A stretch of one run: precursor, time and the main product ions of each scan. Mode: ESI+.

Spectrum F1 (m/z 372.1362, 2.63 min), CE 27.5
65.0448|86;66.0668|999;83.0110|87;90.9771|257;91.0580|73;92.8798|69;97.0086|269;98.9847|363;156.0635|84;173.0807|77;174.9924|296;250.9998|87;327.0777|355

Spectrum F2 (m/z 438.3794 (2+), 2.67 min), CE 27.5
66.2835|298;66.2854|90;89.0603|713;90.9773|89;97.0072|144;133.0862|822;149.1175|86;151.0968|84;164.9209|172;177.1127|231;195.1230|106;234.9040|73;239.1492|999;322.8272|80

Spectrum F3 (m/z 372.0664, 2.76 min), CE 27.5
65.9958|999;65.9978|649;97.0061|416;97.0094|243;98.9847|478;101.9341|166;158.1817|142;164.9210|192;174.9926|413;186.8521|127;191.0760|183;300.2651|156;326.3303|159;327.0789|403

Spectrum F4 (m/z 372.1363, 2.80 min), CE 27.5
80.9485|320;82.9456|391;90.9773|999;97.0073|699;98.9847|698;164.9208|429;174.9925|837;188.2427|255;219.0571|315;260.7621|227;327.0781|834

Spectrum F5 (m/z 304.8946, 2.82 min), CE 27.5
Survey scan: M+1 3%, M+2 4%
90.9772|999;97.0059|55

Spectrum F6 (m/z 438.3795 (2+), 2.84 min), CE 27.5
65.8385|294;65.8404|151;80.9486|81;89.0603|585;90.9772|106;97.0063|129;133.0862|874;149.1177|74;151.0965|66;158.9645|70;164.9209|120;177.1124|104;234.9040|67;239.1492|999

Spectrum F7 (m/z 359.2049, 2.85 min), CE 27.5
80.9485|49;90.9771|34;91.0547|61;92.9087|32;96.9224|45;97.0069|105;105.9764|32;164.9208|999;222.8795|528;226.1035|31;232.9085|170;289.7619|35;331.6683|38;354.7129|34

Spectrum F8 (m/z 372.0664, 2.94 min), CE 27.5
57.0708|349;90.9774|635;97.0070|999;98.8544|340;98.9847|818;107.9676|368;159.0420|563;164.9209|440;174.9926|639;176.1464|334;248.9287|417;258.7752|354;267.9365|340;327.0787|480

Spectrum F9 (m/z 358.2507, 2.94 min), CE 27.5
80.9486|50;84.9496|50;91.0549|560;97.0071|149;149.0237|289;164.9208|999;209.0815|59;215.0831|263;222.8793|570;232.9082|187;250.0419|55;271.1466|59;275.1413|49;331.2050|72

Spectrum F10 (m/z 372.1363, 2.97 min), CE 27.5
85.0059|269;90.9772|981;97.0068|853;98.9847|999;137.9039|233;158.9645|347;164.9207|400;174.9926|937;279.7494|276;283.2624|367;327.0779|775;343.7832|340

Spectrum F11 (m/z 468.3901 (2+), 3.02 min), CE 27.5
66.4088|235;66.4104|89;71.0863|149;85.1019|133;89.0603|975;128.9538|104;133.0862|999;149.1174|152;177.1125|345;195.1230|75;216.9229|114;239.1493|73;283.1756|527;451.3651|78

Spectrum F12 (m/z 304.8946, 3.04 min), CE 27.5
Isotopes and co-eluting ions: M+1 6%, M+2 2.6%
90.9773|999;97.0068|68;164.9215|42

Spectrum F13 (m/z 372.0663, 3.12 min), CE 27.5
62.0609|176;66.0492|145;66.0508|999;90.9773|183;97.0054|151;97.0086|165;98.9848|344;106.9032|93;133.0862|91;174.9921|213;226.8546|82;248.2570|83;283.2640|137;327.0787|310

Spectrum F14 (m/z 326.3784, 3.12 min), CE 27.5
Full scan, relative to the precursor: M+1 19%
59.0500|40;97.0052|22;97.0084|33;98.9847|489;101.0965|15;116.9952|16;159.0420|104;164.9209|24;174.9923|94;235.0500|18;326.3785|999

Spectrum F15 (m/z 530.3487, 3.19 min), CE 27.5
86.0971|40;133.1015|69;184.0737|999;185.0771|201

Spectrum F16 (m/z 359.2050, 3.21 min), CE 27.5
65.8959|57;65.8975|426;80.9486|45;91.0550|54;96.9223|47;97.0067|138;149.0232|47;164.9208|999;222.8794|531;231.7681|33;232.9085|190;342.2142|64

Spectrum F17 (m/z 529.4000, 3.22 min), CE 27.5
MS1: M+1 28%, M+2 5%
86.0971|36;104.1075|31;184.0736|999

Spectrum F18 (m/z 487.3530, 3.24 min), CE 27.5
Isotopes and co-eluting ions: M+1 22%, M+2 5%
83.0862|38;97.0085|42;346.3337|999

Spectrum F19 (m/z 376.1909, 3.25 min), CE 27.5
97.0087|36;124.0980|16;164.9207|103;210.2172|15;222.8796|73;256.8997|18;323.2769|18;354.8378|18;376.1912|999

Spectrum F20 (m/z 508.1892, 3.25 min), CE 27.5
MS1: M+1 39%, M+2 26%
90.9772|999;97.0062|813;106.0157|408;143.1162|366;158.9646|746;164.9205|500;184.0738|661;192.9677|359;223.0639|605;226.9523|494;243.8607|385;289.9084|380;299.0621|998;377.7063|372

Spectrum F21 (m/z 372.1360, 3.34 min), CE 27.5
90.9773|999;97.0061|639;98.9847|791;99.1123|329;109.8653|300;139.9064|323;164.9208|363;174.9925|913;179.2244|296;235.0381|298;251.0013|365;309.2825|299;327.0778|823;339.3604|385

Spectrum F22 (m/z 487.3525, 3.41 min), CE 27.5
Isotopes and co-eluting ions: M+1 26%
62.0609|188;97.0085|72;155.0107|42;164.9207|35;216.0633|43;272.2969|42;315.3385|71;346.3336|999

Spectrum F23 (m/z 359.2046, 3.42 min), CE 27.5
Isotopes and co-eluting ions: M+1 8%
65.9708|300;65.9728|207;67.0289|38;91.0548|55;96.9224|74;97.0071|153;164.9208|999;169.9440|37;216.0878|39;218.2639|47;222.8795|527;232.9084|173;290.8674|57;341.2119|116

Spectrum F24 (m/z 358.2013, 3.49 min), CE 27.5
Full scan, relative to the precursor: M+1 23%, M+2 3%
66.0472|264;66.0491|925;91.0549|999;97.0084|296;149.0237|589;161.8280|107;164.9208|643;181.1694|95;209.0815|179;215.0832|532;222.8794|297;271.1465|144;275.1412|116;331.1999|132

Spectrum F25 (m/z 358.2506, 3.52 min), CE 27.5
91.0549|699;97.0084|159;107.0311|59;149.0235|369;159.0207|82;164.9208|999;205.8870|62;209.0806|101;215.0834|332;222.8793|547;232.9080|249;264.0500|59;275.1405|94;341.2115|162

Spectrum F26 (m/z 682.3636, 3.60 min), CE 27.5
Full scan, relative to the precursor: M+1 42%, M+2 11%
97.0057|102;97.0090|52;158.9644|39;206.8946|39;216.9227|157;226.9515|80;267.2204|33;337.0239|44;362.8668|36;393.0860|46;469.1169|53;525.1810|380;581.2436|999;637.3066|388

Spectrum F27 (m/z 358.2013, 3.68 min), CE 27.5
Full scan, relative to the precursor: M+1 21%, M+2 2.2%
65.9369|999;65.9388|144;90.9772|118;91.0548|893;97.0075|410;149.0236|386;164.9208|848;191.0707|106;203.9683|106;215.0837|554;222.8794|443;227.0606|83;275.1415|131;331.9217|90

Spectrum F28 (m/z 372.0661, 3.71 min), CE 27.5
78.0633|239;90.9772|679;91.0582|288;97.0086|430;98.9848|999;107.9674|293;164.9207|268;174.9924|850;178.7912|267;197.2208|241;222.9261|231;232.9992|230;285.0103|455;327.0786|433

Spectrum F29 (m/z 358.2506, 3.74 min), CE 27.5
57.0707|78;66.0472|97;66.0490|525;91.0549|665;97.0063|177;149.0236|267;159.0206|69;164.9209|999;215.0834|346;222.8792|551;232.9080|198;252.1808|62;275.1413|105;358.2455|175

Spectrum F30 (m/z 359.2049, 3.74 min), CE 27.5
97.0073|35;164.9208|307;222.8794|171;232.9082|58;257.1541|50;341.2115|999

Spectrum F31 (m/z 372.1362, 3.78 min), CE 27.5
60.0815|200;82.9456|337;90.9773|892;97.0061|856;97.0095|330;98.9847|999;158.9644|211;160.9192|188;174.9924|753;251.0006|603;304.1067|193;324.3969|220;327.0790|551;367.1661|187

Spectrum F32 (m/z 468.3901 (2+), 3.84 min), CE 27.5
66.4085|114;66.4113|206;66.4162|162;66.4178|282;80.9485|173;89.0603|810;97.0055|115;97.0086|138;128.9539|276;133.0862|999;149.1174|117;177.1122|340;216.9231|205;283.1757|770

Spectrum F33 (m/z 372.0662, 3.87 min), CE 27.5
54.9082|74;65.8816|186;65.8834|999;69.0708|81;90.9773|297;91.0577|84;91.9186|73;97.0073|347;98.9846|282;174.9927|189;191.0176|80;200.2185|86;247.7619|71;327.0779|262

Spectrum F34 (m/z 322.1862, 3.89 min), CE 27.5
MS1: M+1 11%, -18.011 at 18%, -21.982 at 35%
57.0708|380;89.0603|563;97.0080|999;107.9671|464;128.9538|475;157.0498|431;187.0968|782;212.0031|415;236.1261|427;242.0293|369;299.0613|358

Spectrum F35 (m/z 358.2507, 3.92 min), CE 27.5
57.0708|58;91.0548|493;96.9224|70;97.0069|174;149.0237|336;159.0208|61;164.9208|999;186.8681|43;215.0834|282;222.8794|640;232.9084|146;275.1415|59;315.7065|43;325.9645|42

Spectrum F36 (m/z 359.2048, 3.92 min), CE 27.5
66.0150|120;66.0170|207;91.0548|45;97.0073|112;164.9208|899;222.8793|515;232.9083|132;240.7842|31;326.1878|30;341.2115|999;359.2041|40

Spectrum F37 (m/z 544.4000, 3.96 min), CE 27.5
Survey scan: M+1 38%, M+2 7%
57.0707|491;267.1384|50;285.1491|124;313.1439|137;323.2008|102;341.2114|244;365.2491|45;369.2063|500;379.2633|152;397.2740|224;425.2693|999;453.3374|137;463.3212|83;481.3321|556

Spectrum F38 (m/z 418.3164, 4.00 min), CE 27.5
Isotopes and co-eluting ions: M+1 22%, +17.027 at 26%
90.9771|208;97.0067|999;164.9209|426;222.8789|277;224.8763|290;363.2777|118;380.2158|131

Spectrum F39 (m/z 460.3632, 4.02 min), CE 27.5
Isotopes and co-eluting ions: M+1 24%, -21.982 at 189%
64.9497|40;65.9162|34;65.9703|89;65.9717|469;74.0971|999;80.9486|80;97.0064|138;128.9539|63;180.8730|48;195.1382|111;199.8138|40;243.1741|53;412.1664|48;439.1863|49

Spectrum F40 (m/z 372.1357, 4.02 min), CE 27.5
50.9580|180;82.9455|233;90.9771|616;97.0068|659;98.9847|999;116.1387|187;154.8971|203;174.9927|612;327.0793|433

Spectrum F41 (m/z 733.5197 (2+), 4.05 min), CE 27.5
102.0680|55;115.0756|30;117.0914|147;131.0705|77;133.0862|999;134.0897|48;135.1018|40;155.0993|55;175.0968|76;177.1125|354;199.1256|51;221.1387|111;510.1052|30;1028.8839|35

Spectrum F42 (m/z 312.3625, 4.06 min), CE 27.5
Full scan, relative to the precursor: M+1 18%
65.9983|50;66.0003|92;73.0291|19;90.9772|63;91.0548|296;97.0071|54;98.9847|89;107.9673|50;149.0235|57;155.0473|24;158.9642|23;159.0419|21;164.9205|19;312.3628|999

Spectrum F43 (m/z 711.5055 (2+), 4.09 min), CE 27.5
102.0681|61;111.1173|41;117.0914|179;124.0810|83;131.0707|95;133.0862|999;146.0940|51;149.1175|64;155.0992|69;161.1174|42;175.0968|41;177.1124|310;199.1255|87;221.1387|128

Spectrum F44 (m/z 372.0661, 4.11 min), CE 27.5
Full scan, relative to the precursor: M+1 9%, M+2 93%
51.9800|142;90.9773|371;97.0069|999;98.9847|401;123.0808|152;151.8875|154;154.0842|157;164.9202|167;174.9929|270;227.0256|156;251.0005|281;278.3223|152;327.0780|334

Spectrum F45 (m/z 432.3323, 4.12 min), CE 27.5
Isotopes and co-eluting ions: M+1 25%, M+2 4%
54.9498|73;65.8951|180;65.8970|999;90.9772|432;97.0071|339;116.8482|80;133.0863|107;140.0945|76;158.9642|393;159.9682|96;164.9211|102;218.9400|74;306.8522|419

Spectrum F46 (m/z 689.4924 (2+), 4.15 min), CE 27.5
97.1018|90;102.0681|59;111.1172|43;117.0914|160;124.0810|59;131.0706|64;133.0862|999;134.0895|49;149.1174|91;155.0991|74;177.1124|422;199.1257|83;221.1385|126;283.1758|38

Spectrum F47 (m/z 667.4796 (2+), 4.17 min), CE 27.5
97.0082|34;97.1017|53;102.0680|39;117.0914|116;124.0809|64;131.0707|77;133.0862|999;146.0938|34;149.1175|111;155.0993|51;175.0966|43;177.1124|363;199.1261|64;221.1386|112

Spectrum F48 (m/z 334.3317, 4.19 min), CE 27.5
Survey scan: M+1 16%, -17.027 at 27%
57.0707|999;71.0864|935;73.0291|449;80.9485|742;82.9455|429;85.1018|808;87.0447|803;89.0603|641;90.9772|612;97.0062|816;97.0090|446;107.0708|454;154.9847|384;164.9209|642

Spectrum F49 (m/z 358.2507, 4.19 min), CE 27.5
90.9771|65;91.0548|688;96.9223|61;97.0065|156;111.1327|56;149.0235|210;159.0210|54;164.9208|999;203.0869|55;215.0833|298;222.8793|619;232.9083|158;246.1209|70;275.1406|87

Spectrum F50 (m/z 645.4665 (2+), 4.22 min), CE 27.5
89.0603|839;97.0067|50;97.1018|57;102.0680|64;117.0915|135;124.0811|105;131.0706|56;133.0862|999;149.1175|111;155.0993|60;175.0967|51;177.1124|413;221.1385|82;283.1758|48

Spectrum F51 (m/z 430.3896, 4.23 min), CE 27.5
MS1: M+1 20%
80.9484|45;90.9772|775;158.9644|873;164.9207|37;226.9518|523;294.8783|52;311.2948|999;389.2093|141;430.3903|202

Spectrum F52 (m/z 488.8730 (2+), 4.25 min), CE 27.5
80.9485|452;90.9772|482;97.0074|131;102.1281|48;151.1956|38;158.9643|524;164.9207|38;167.0097|36;216.9230|999;224.8768|54;226.9517|994;255.7270|38;578.1157|37;705.0056|43

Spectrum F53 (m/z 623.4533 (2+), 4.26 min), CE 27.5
87.0447|194;89.0603|999;97.1017|84;102.0681|82;117.0913|110;131.0705|63;133.0862|993;149.1176|135;155.0991|65;175.0971|61;177.1124|447;199.1255|58;221.1387|100;283.1758|58

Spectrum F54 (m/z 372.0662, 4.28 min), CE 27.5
60.0817|160;65.9673|999;65.9693|683;82.9457|254;87.0153|161;90.9773|379;91.0580|205;97.0067|516;98.9848|600;107.9675|315;159.0423|208;174.9924|427;251.0011|218;327.0786|612

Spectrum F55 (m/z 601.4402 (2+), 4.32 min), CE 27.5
85.1018|152;87.0447|203;89.0603|999;97.1017|74;102.0680|67;107.0708|57;117.0914|104;131.0706|55;133.0862|992;149.1176|124;155.0994|84;177.1125|427;199.1256|99;221.1386|119

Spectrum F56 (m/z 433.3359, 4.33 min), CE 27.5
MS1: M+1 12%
51.0587|266;52.0748|319;82.9457|427;90.9773|999;97.0061|600;101.1006|277;136.8384|303;164.9207|892;222.8792|355;374.9784|346;399.9645|331

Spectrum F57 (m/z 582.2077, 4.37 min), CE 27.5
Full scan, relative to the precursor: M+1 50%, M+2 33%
97.0070|999;102.8504|136;194.2476|167;223.0636|164;364.8394|138;396.1036|135;406.4002|137;465.9037|148

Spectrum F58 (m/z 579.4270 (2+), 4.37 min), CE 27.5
85.1018|126;87.0447|190;89.0603|999;97.1016|55;102.0680|69;117.0914|116;124.0809|55;131.0704|62;133.0862|912;149.1175|128;155.0990|58;177.1123|403;199.1254|77;221.1389|92

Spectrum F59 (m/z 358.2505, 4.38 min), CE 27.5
91.0549|445;97.0054|58;97.0082|137;104.8463|51;149.0236|324;159.0212|55;164.9208|999;175.0157|53;180.8954|49;191.0706|48;215.0833|266;222.8795|545;232.9077|218;275.1409|95

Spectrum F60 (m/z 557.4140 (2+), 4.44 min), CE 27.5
85.1019|170;87.0447|171;89.0604|999;102.0681|81;117.0915|78;124.0811|86;131.0705|63;133.0862|959;149.1175|146;155.0993|85;177.1124|426;199.1254|93;216.9230|72;221.1388|105

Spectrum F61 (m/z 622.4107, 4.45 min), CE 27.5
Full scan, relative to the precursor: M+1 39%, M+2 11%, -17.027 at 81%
50.9845|38;59.0344|45;89.0602|41;97.0076|101;184.0742|47;222.8790|39;262.7550|43;290.8678|59;292.6784|37;300.8953|43;419.1854|44;475.2486|543;531.3114|999;574.1753|36

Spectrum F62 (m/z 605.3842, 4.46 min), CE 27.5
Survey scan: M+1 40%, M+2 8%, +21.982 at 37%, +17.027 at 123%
59.0345|38;66.0066|80;66.0086|193;97.0066|75;128.9539|37;419.1861|105;432.0869|32;475.2488|999;531.3116|721

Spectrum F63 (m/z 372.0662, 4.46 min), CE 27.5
82.9455|292;90.9773|339;91.0580|674;97.0058|517;97.0090|507;98.9848|999;101.9756|277;107.9673|302;128.8397|251;157.1966|239;174.9926|654;260.9532|287;296.6941|267;327.0777|371

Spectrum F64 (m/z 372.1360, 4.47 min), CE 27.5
65.9214|245;76.9084|207;80.9756|219;82.9455|452;90.9772|744;91.0581|374;97.0068|546;98.9847|999;159.0417|271;164.9210|279;174.9925|489;250.9996|376;327.0787|556;345.0286|261

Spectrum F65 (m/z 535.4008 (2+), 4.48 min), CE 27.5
85.1018|146;87.0447|167;89.0603|999;97.1017|53;102.0679|49;107.0708|66;117.0913|71;124.0810|60;133.0862|803;149.1175|130;155.0993|62;177.1124|357;199.1252|60;221.1387|95

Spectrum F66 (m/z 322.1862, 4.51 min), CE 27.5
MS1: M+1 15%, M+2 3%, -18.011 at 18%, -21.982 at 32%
97.0062|772;128.9539|514;151.0969|528;157.0498|501;168.0493|355;187.0971|999;207.1861|425;274.9876|374

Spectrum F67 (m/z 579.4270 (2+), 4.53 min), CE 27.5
85.1019|193;87.0447|188;89.0604|979;97.0056|112;97.0086|98;97.1018|84;117.0916|118;124.0811|152;131.0708|85;133.0862|999;177.1125|293;232.9083|92;283.1757|78;290.8671|90

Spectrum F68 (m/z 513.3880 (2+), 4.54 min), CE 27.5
71.0863|212;73.0656|58;80.0552|58;83.0862|83;85.1019|136;87.0447|126;89.0603|992;102.0681|88;117.0912|89;133.0862|999;149.1176|137;155.0993|71;177.1124|364;221.1382|91

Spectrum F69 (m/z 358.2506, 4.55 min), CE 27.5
91.0549|574;97.0059|143;149.0235|230;159.0210|93;164.9209|999;186.0394|59;191.0706|65;215.0834|340;222.8794|670;232.9083|211;275.1409|95;289.9312|70;318.9872|66;331.2021|63

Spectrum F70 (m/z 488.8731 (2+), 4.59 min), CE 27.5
80.9485|344;90.9772|390;97.0059|76;97.0091|49;158.9643|587;198.9574|49;216.9229|999;226.9517|767;294.8792|52;352.8377|48;637.0945|41;754.7501|37;891.7360|40;935.3741|40

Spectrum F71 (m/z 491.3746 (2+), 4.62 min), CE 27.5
71.0863|188;73.0655|67;85.1019|169;87.0447|131;89.0603|999;102.0680|71;107.0708|63;117.0915|61;124.0809|77;133.0862|977;149.1175|133;155.0991|68;177.1125|363;221.1384|84

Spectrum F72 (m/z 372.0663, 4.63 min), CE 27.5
82.9457|367;90.9773|758;91.0581|645;97.0058|593;97.0087|566;98.9848|999;125.9667|265;134.0773|302;159.0420|292;174.9923|930;246.2084|321;251.0006|331;286.0096|291;327.0785|724

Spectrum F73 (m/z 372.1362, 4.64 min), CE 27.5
66.0499|999;66.0519|767;90.9771|507;91.0579|262;97.0056|217;97.0084|479;98.9847|518;161.1663|160;174.9925|474;186.0962|167;239.1592|185;250.9999|372;327.0780|450;353.2631|169

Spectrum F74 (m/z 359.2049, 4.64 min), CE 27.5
80.9486|35;91.0549|34;96.9224|56;97.0079|91;149.0237|45;164.9208|999;222.8793|595;232.9081|159;237.2937|33;323.8298|31;341.2115|227;354.6873|31

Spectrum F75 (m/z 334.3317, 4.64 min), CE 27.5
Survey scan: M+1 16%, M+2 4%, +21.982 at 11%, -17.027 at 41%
57.0707|721;59.0500|565;71.0863|715;73.0292|499;77.8829|314;80.9486|674;82.9456|501;85.1019|581;87.0448|326;89.0604|684;97.0085|999;97.0653|368;164.9209|719;168.1581|315

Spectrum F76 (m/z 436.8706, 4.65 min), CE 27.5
57.0708|181;71.0863|293;96.9224|54;97.0070|84;149.0236|999;150.0269|243;164.9208|382;167.0342|278;168.0377|62;191.0706|123;209.0810|176;210.0847|55;232.9082|610;300.8953|95

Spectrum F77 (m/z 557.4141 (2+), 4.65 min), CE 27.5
80.9486|112;85.1017|119;87.0447|134;89.0603|990;90.9771|109;97.0056|116;97.0085|124;133.0863|999;155.0994|86;158.9642|127;177.1124|350;216.9229|406;226.9519|525;227.9551|107

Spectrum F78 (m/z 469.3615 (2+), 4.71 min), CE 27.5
66.1726|127;71.0863|224;73.0656|88;85.1018|149;87.0447|114;89.0603|999;102.0681|84;124.0810|75;133.0862|949;149.1176|136;177.1124|384;199.1252|79;221.1388|133;283.1755|81

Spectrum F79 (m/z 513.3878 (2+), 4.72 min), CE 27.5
71.0863|144;85.1018|169;87.0446|115;89.0603|999;97.0079|114;97.1016|66;105.0704|68;133.0862|821;134.0896|93;149.1175|69;164.9209|77;177.1125|330;221.1389|65;327.2016|77

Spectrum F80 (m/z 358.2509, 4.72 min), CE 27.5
91.0549|673;97.0056|291;97.0092|260;149.0237|315;159.0206|90;164.9207|999;191.0703|60;191.9792|60;215.0837|279;222.8794|452;228.7948|102;232.9084|155;275.1405|132;355.3459|65

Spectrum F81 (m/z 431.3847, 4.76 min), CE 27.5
66.0328|216;80.9485|46;81.0705|56;90.9772|773;95.0860|39;97.0062|45;107.0858|34;158.9643|999;159.9677|35;226.9517|422;227.9547|50;312.2982|36

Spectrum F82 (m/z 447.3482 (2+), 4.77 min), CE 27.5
66.4117|189;71.0863|254;85.1019|214;87.0448|125;89.0603|999;90.9772|173;102.0681|95;107.9672|135;133.0862|754;149.1175|153;158.9643|225;177.1125|298;226.9518|182;243.9419|95

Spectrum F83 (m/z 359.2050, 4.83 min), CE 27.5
55.0397|32;80.9485|72;91.0550|55;92.0581|46;96.9224|57;97.0085|64;107.9678|40;164.9208|999;170.1055|39;222.8794|646;232.9084|235;280.1426|32;301.3572|33;341.2117|201

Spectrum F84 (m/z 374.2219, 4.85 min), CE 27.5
53.0570|22;90.9771|51;97.0082|117;98.9847|106;111.9684|21;126.9097|23;164.9208|92;176.9892|29;213.1853|36;238.8550|24;298.8882|27;306.8521|75;374.2220|999

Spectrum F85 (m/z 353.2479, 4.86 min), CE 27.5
57.0708|801;80.9485|891;90.9772|999;97.0054|46;97.0088|63;148.9356|35;158.9642|389;164.9208|56;216.9237|104;226.9514|43;241.1223|132;297.1854|669;338.2198|382;353.2462|187

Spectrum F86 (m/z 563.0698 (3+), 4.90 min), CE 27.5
125.7597|98;133.0863|999;164.9205|117;177.1124|519;216.9232|392;221.1391|191;221.6406|118;222.8782|101;232.9088|123;290.8672|124;583.9243|117;646.2617|119;703.0345|104;730.7145|100

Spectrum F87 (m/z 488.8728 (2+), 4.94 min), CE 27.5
80.9485|415;90.9772|414;97.0071|89;148.9354|38;158.9643|592;198.9571|47;216.9230|973;226.9518|999;266.8594|32;292.8648|54;294.8796|59;602.5510|33;615.9219|33;901.2323|34

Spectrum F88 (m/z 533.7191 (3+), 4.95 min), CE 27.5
117.0911|87;124.0806|152;131.0708|75;133.0862|999;134.0891|97;155.0990|85;177.1123|479;221.1385|149;265.1647|57;283.1753|73;295.7364|57;311.2947|80;448.7845|56;727.7126|56

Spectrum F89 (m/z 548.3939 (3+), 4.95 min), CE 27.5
133.0861|999;158.9644|145;177.1125|496;216.9225|454;218.9199|518;221.1383|236;226.9516|667;283.1754|102;306.8518|167;418.1746|124;461.2380|98;474.2361|239;530.2992|237;1252.1176|95

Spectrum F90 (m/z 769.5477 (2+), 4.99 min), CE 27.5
111.1173|52;113.0601|46;117.0915|185;124.0810|57;131.0704|85;133.0862|999;155.0993|49;161.1175|37;164.1044|36;175.0965|83;177.1125|457;199.1255|39;216.9228|45;221.1383|83

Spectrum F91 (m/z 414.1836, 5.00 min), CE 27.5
90.9773|104;97.0055|44;97.0081|69;102.1282|123;171.0056|172;172.0089|68;189.0161|248;190.0195|201;220.9354|48;231.0628|59;301.1414|491;302.1448|999;327.0783|108;369.1248|82

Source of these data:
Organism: Homo sapiens
Acquired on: Thermo Q Exactive Orbitrap
Treatment: adipogenic differentiation cocktail
Strain: TERT-hWA
Time: day 0
Extract: ACN phase
Material: Adipocyte spheroids
Method: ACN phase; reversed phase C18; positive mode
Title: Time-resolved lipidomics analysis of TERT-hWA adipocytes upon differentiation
